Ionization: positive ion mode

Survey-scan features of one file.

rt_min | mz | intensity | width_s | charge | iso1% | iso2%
1.48 | 485.026 | 1.0e1 | 2 | - | - | -
1.48 | 144.051 | 4.1e0 | 4 | - | - | -
1.49 | 451.998 | 1.6e1 | 2 | - | - | -
1.49 | 104.109 | 1.0e1 | 7 | - | - | -
1.50 | 111.012 | 4.3e1 | 4 | - | - | -
1.50 | 130.055 | 1.9e1 | 4 | - | - | -
1.50 | 115.973 | 4.1e0 | 3 | - | - | -
1.51 | 175.029 | 2.9e1 | 3 | - | - | -
1.51 | 263.966 | 2.4e1 | 3 | - | - | -
1.51 | 346.131 | 1.6e1 | 5 | - | - | -
1.51 | 229.162 | 3.9e1 | 4 | - | - | -
1.51 | 157.022 | 3.8e1 | 5 | - | - | -
1.51 | 143.967 | 1.2e1 | 5 | - | - | -
1.54 | 360.144 | 5.1e0 | 5 | - | - | -
1.56 | 127.047 | 5.1e0 | 3 | - | - | -
1.56 | 114.986 | 4.1e0 | 2 | - | - | -
1.57 | 113.969 | 3.3e1 | 7 | - | - | -
1.57 | 115.042 | 6.1e0 | 7 | - | - | -
1.57 | 115.976 | 5.1e0 | 3 | - | - | -
1.57 | 246.961 | 5.1e0 | 6 | - | - | -
1.59 | 130.053 | 3.7e1 | 3 | - | - | -
1.59 | 148.067 | 5.1e0 | 5 | - | - | -
1.59 | 152.063 | 5.1e0 | 6 | - | - | -
1.62 | 130.973 | 2.0e1 | 16 | - | - | -
1.62 | 127.038 | 4.1e0 | 3 | - | - | -
1.63 | 308.094 | 4.1e0 | 5 | - | - | -
1.66 | 118.948 | 5.6e0 | 5 | - | - | -
1.67 | 142.971 | 9.1e0 | 4 | - | - | -
1.68 | 143.033 | 7.1e0 | 8 | - | - | -
1.68 | 229.155 | 6.0e0 | 6 | - | - | -
1.68 | 179.076 | 4.1e0 | 4 | - | - | -
1.69 | 158.968 | 3.3e1 | 15 | - | - | -
1.69 | 182.089 | 2.0e1 | 5 | - | - | -
1.69 | 117.944 | 8.1e0 | 5 | - | - | -
1.69 | 111.979 | 6.7e0 | 3 | - | - | -
1.71 | 114.979 | 4.1e0 | 5 | - | - | -
1.72 | 121.070 | 1.4e1 | 3 | - | - | -
1.72 | 291.970 | 4.1e0 | 6 | - | - | -
1.72 | 349.982 | 4.1e0 | 4 | - | - | -
1.72 | 147.046 | 6.1e0 | 6 | - | - | -
1.73 | 113.969 | 3.3e1 | 9 | - | - | -
1.73 | 145.948 | 1.8e1 | 2 | - | - | -
1.73 | 112.968 | 4.1e0 | 6 | - | - | -
1.74 | 135.950 | 1.0e1 | 8 | - | - | -
1.74 | 148.062 | 7.1e0 | 4 | - | - | -
1.75 | 143.963 | 1.8e1 | 10 | - | - | -
1.75 | 190.082 | 5.1e0 | 4 | - | - | -
1.76 | 322.593 | 2.2e1 | 7 | - | - | -
1.76 | 135.955 | 8.1e0 | 5 | - | - | -
1.77 | 130.053 | 2.8e1 | 7 | - | - | -
1.77 | 139.016 | 1.0e1 | 5 | - | - | -
1.77 | 275.895 | 7.1e0 | 5 | - | - | -
1.78 | 643.178 | 1.4e1 | 4 | - | - | -
1.78 | 128.956 | 2.4e1 | 8 | - | - | -
1.79 | 107.075 | 8.4e0 | 5 | - | - | -
1.80 | 117.946 | 1.0e1 | 3 | - | - | -
1.80 | 145.930 | 8.1e0 | 5 | - | - | -
1.81 | 514.141 | 2.3e1 | 6 | - | - | -
1.82 | 330.071 | 3.1e1 | 3 | - | - | -
1.82 | 169.015 | 6.3e0 | 4 | - | - | -
1.83 | 158.967 | 3.3e1 | 4 | - | - | -
1.83 | 130.969 | 1.5e1 | 11 | - | - | -
1.83 | 635.215 | 1.4e1 | 3 | - | - | -
1.83 | 113.971 | 3.6e1 | 4 | - | - | -
1.83 | 102.097 | 1.9e1 | 11 | - | - | -
1.84 | 139.026 | 6.0e0 | 5 | - | - | -
1.84 | 261.098 | 5.1e0 | 4 | - | - | -
1.86 | 229.159 | 4.3e1 | 6 | - | - | -
1.87 | 205.125 | 2.0e1 | 3 | - | - | -
1.87 | 140.968 | 6.1e0 | 3 | - | - | -
1.88 | 229.165 | 3.6e1 | 4 | - | - | -
1.88 | 130.059 | 3.2e1 | 5 | - | - | -
1.89 | 666.074 | 3.3e1 | 4 | - | - | -
1.89 | 119.056 | 2.7e1 | 2 | - | - | -
1.89 | 148.065 | 8.1e0 | 3 | - | - | -
1.89 | 152.064 | 2.1e1 | 4 | - | - | -
1.89 | 308.586 | 1.7e1 | 3 | - | - | -
1.89 | 409.014 | 1.4e1 | 3 | - | - | -
1.89 | 281.067 | 6.1e0 | 4 | - | - | -
1.89 | 814.295 | 6.1e0 | 3 | - | - | -
1.90 | 213.987 | 3.0e1 | 4 | - | - | -
1.90 | 117.939 | 7.1e0 | 4 | - | - | -
1.90 | 290.102 | 4.1e0 | 4 | - | - | -
1.91 | 316.023 | 3.4e0 | 4 | - | - | -
1.93 | 189.122 | 7.1e0 | 4 | - | - | -
1.94 | 158.014 | 6.1e0 | 3 | - | - | -
1.94 | 158.971 | 3.2e1 | 6 | - | - | -
1.96 | 155.008 | 2.9e1 | 3 | - | - | -
1.98 | 121.070 | 1.1e1 | 4 | - | - | -
1.99 | 247.138 | 1.4e1 | 2 | - | - | -
1.99 | 411.012 | 9.1e0 | 4 | - | - | -
2.00 | 185.956 | 9.2e0 | 5 | - | - | -
2.00 | 107.080 | 6.1e0 | 3 | - | - | -
2.00 | 229.980 | 5.1e0 | 5 | - | - | -
2.00 | 110.023 | 4.3e0 | 4 | - | - | -
2.00 | 219.138 | 2.2e1 | 3 | - | - | -
2.00 | 182.090 | 8.1e0 | 3 | - | - | -
2.00 | 194.130 | 6.1e0 | 3 | - | - | -
2.01 | 130.975 | 1.9e1 | 4 | - | - | -
2.02 | 153.084 | 1.4e1 | 4 | - | - | -
2.05 | 385.263 | 7.1e0 | 4 | - | - | -
2.05 | 288.206 | 7.1e0 | 6 | - | - | -
2.07 | 186.960 | 1.6e1 | 7 | - | - | -
2.07 | 136.070 | 9.1e0 | 4 | - | - | -
2.08 | 185.945 | 7.1e0 | 4 | - | - | -
2.08 | 139.970 | 7.1e0 | 10 | - | - | -
2.09 | 158.967 | 4.4e1 | 13 | - | - | -
2.10 | 130.976 | 2.3e1 | 3 | - | - | -
2.10 | 100.510 | 5.1e0 | 3 | - | - | -
2.11 | 115.966 | 9.1e0 | 5 | - | - | -
2.11 | 107.075 | 8.1e0 | 5 | - | - | -
2.11 | 475.991 | 4.2e0 | 3 | - | - | -
2.12 | 307.087 | 1.5e1 | 5 | - | - | -
2.12 | 111.021 | 1.5e1 | 8 | - | - | -
2.12 | 322.091 | 7.1e0 | 4 | - | - | -
2.13 | 111.973 | 8.7e0 | 4 | - | - | -
2.14 | 114.977 | 1.0e1 | 5 | - | - | -
2.15 | 120.084 | 3.8e0 | 4 | - | - | -
2.16 | 220.055 | 5.1e0 | 4 | - | - | -
2.16 | 115.973 | 1.3e1 | 4 | - | - | -
2.17 | 185.002 | 5.4e0 | 6 | - | - | -
2.18 | 138.977 | 3.0e0 | 4 | - | - | -
2.20 | 156.969 | 6.1e0 | 4 | - | - | -
2.21 | 568.147 | 2.0e1 | 4 | - | - | -
2.21 | 112.974 | 6.1e0 | 3 | - | - | -
2.22 | 111.029 | 1.2e1 | 5 | - | - | -
2.22 | 130.973 | 3.6e1 | 10 | - | - | -
2.23 | 145.944 | 1.3e1 | 7 | - | - | -
2.23 | 297.102 | 5.1e0 | 4 | - | - | -
2.24 | 171.998 | 4.1e0 | 5 | - | - | -
2.25 | 111.978 | 6.4e0 | 7 | - | - | -
2.28 | 145.975 | 4.9e0 | 3 | - | - | -
2.28 | 140.957 | 4.1e0 | 7 | - | - | -
2.29 | 142.968 | 1.2e1 | 3 | - | - | -
2.29 | 111.026 | 1.2e1 | 5 | - | - | -
2.29 | 114.992 | 5.1e0 | 6 | - | - | -
2.30 | 538.148 | 2.2e1 | 3 | - | - | -
2.30 | 140.052 | 8.1e0 | 3 | - | - | -
2.31 | 130.974 | 2.8e1 | 4 | - | - | -
2.33 | 186.960 | 2.1e1 | 4 | - | - | -
2.33 | 111.021 | 1.5e1 | 7 | - | - | -
2.33 | 307.078 | 9.1e0 | 4 | - | - | -
2.34 | 121.125 | 5.1e0 | 3 | - | - | -
2.34 | 153.134 | 4.1e0 | 5 | - | - | -
2.35 | 156.971 | 8.1e0 | 8 | - | - | -
2.36 | 128.957 | 3.9e1 | 22 | - | - | -
2.36 | 155.010 | 3.0e1 | 5 | - | - | -
2.36 | 139.036 | 1.3e1 | 5 | - | - | -
2.36 | 286.143 | 8.1e0 | 3 | - | - | -
2.36 | 100.509 | 7.1e0 | 5 | - | - | -
2.37 | 117.943 | 4.6e0 | 7 | - | - | -
2.38 | 130.971 | 3.0e1 | 6 | - | - | -
2.40 | 114.974 | 1.0e1 | 3 | - | - | -
2.42 | 162.027 | 4.1e0 | 4 | - | - | -
2.44 | 202.966 | 6.1e0 | 5 | - | - | -
2.47 | 100.516 | 6.1e0 | 4 | - | - | -
2.48 | 139.968 | 9.6e0 | 7 | - | - | -
2.48 | 120.079 | 5.1e0 | 6 | - | - | -
2.49 | 115.968 | 9.1e0 | 4 | - | - | -
2.50 | 130.972 | 3.7e1 | 14 | - | - | -
2.51 | 137.993 | 4.1e0 | 2 | - | - | -
2.52 | 102.017 | 5.1e0 | 3 | - | - | -
2.53 | 112.961 | 4.1e0 | 5 | - | - | -
2.55 | 107.069 | 8.4e0 | 3 | - | - | -
2.55 | 131.055 | 4.2e1 | 3 | - | - | -
2.56 | 103.059 | 1.9e1 | 3 | - | - | -
2.56 | 745.388 | 9.1e0 | 4 | - | - | -
2.56 | 156.971 | 4.9e0 | 3 | - | - | -
2.57 | 452.185 | 1.1e1 | 5 | - | - | -
2.57 | 117.943 | 7.1e0 | 3 | - | - | -
2.57 | 159.964 | 7.1e0 | 5 | - | - | -
2.58 | 111.023 | 1.8e1 | 5 | - | - | -
2.58 | 102.025 | 5.1e0 | 5 | - | - | -
2.59 | 128.957 | 3.1e1 | 8 | - | - | -
2.59 | 179.076 | 1.1e1 | 3 | - | - | -
2.60 | 137.067 | 1.7e1 | 2 | - | - | -
2.66 | 120.081 | 9.1e0 | 3 | - | - | -
2.66 | 195.128 | 1.9e1 | 3 | - | - | -
2.67 | 145.936 | 9.5e0 | 8 | - | - | -
2.68 | 112.021 | 6.4e0 | 6 | - | - | -
2.68 | 100.509 | 6.1e0 | 6 | - | - | -
2.70 | 102.095 | 2.4e1 | 14 | - | - | -
2.70 | 201.015 | 1.5e1 | 3 | - | - | -
2.71 | 202.115 | 2.3e1 | 3 | - | - | -
2.72 | 201.019 | 1.3e1 | 4 | - | - | -
2.72 | 120.085 | 7.1e0 | 4 | - | - | -
2.72 | 140.965 | 5.1e0 | 3 | - | - | -
2.73 | 185.993 | 1.3e1 | 3 | - | - | -
2.73 | 102.019 | 7.1e0 | 5 | - | - | -
2.73 | 107.077 | 7.1e0 | 2 | - | - | -
2.73 | 112.971 | 3.8e0 | 6 | - | - | -
2.74 | 139.974 | 7.1e0 | 4 | - | - | -
2.75 | 201.131 | 1.1e1 | 4 | - | - | -
2.76 | 155.008 | 2.8e1 | 5 | - | - | -
2.76 | 159.969 | 5.6e0 | 4 | - | - | -
2.76 | 111.023 | 1.8e1 | 4 | - | - | -
2.76 | 246.160 | 1.4e1 | 3 | - | - | -
2.77 | 391.306 | 4.1e0 | 5 | - | - | -
2.78 | 130.970 | 2.7e1 | 6 | - | - | -
2.78 | 243.152 | 7.1e0 | 5 | - | - | -
